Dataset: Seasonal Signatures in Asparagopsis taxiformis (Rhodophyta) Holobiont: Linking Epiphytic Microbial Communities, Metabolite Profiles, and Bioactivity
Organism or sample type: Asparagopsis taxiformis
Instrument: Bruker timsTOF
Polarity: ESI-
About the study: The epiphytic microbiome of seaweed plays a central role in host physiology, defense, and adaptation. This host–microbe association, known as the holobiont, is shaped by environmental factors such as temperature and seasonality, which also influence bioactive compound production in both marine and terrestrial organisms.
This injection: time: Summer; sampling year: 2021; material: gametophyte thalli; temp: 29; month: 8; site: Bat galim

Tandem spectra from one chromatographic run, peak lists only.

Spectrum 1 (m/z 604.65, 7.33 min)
# top [> 60 %]
126.91

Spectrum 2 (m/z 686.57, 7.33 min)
# top [> 60 %]
126.91
# high [25–60 %]
379.08; 365.87

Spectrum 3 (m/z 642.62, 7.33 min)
# top [> 60 %]
126.90
# high [25–60 %]
253.86; 410.98

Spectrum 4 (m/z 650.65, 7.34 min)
# top [> 60 %]
126.90
# high [25–60 %]
524.72; 158.85; 160.84; 488.70

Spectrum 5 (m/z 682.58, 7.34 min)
# top [> 60 %]
126.90

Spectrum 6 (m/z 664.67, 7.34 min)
# top [> 60 %]
126.91
# high [25–60 %]
362.87

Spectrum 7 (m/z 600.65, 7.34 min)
# top [> 60 %]
126.91
# high [25–60 %]
116.93

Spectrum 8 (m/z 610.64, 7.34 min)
# top [> 60 %]
126.91

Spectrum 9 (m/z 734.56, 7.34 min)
# top [> 60 %]
126.91

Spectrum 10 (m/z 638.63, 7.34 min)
# top [> 60 %]
126.90
# mid [5–25 %]
116.93; 399.75

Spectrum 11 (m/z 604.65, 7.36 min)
# top [> 60 %]
126.90
# mid [5–25 %]
172.84

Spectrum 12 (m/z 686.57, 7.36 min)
# top [> 60 %]
126.91
# high [25–60 %]
444.79
# mid [5–25 %]
214.84

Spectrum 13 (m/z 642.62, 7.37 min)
# top [> 60 %]
126.90; 116.93

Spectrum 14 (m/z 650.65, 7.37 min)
# top [> 60 %]
126.91
# high [25–60 %]
282.94; 404.98

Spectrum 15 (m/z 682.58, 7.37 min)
# top [> 60 %]
126.91
# high [25–60 %]
555.34

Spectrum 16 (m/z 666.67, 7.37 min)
# top [> 60 %]
126.90
# mid [5–25 %]
162.84; 360.88

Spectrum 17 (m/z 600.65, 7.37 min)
# top [> 60 %]
126.90
# high [25–60 %]
320.03

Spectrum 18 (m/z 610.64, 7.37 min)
# top [> 60 %]
126.91

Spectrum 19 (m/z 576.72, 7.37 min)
# top [> 60 %]
334.94; 260.84
# high [25–60 %]
414.87; 332.94; 126.90; 416.86; 494.79; 496.78

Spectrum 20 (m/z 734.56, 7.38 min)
# top [> 60 %]
126.90
# low [≤ 5 %]
116.93; 574.72

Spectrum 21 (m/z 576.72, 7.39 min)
# top [> 60 %]
334.94; 126.90; 288.95
# high [25–60 %]
332.94; 496.79; 294.96; 412.86; 172.84; 136.88; 414.86; 277.92

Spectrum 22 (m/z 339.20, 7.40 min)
# top [> 60 %]
339.20

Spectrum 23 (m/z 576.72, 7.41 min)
# top [> 60 %]
332.94; 496.79; 334.94
# high [25–60 %]
416.86; 414.86; 257.05

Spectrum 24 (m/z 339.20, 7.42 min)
# top [> 60 %]
339.20

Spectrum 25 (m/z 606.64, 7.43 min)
# top [> 60 %]
126.91

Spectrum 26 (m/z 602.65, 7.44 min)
# top [> 60 %]
126.90

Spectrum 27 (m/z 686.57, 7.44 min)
# top [> 60 %]
126.91
# mid [5–25 %]
228.81

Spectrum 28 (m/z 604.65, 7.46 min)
# top [> 60 %]
126.91
# mid [5–25 %]
263.88
# low [≤ 5 %]
124.92

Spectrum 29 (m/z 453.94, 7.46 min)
# top [> 60 %]
126.91

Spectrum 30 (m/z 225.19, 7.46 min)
# top [> 60 %]
225.19
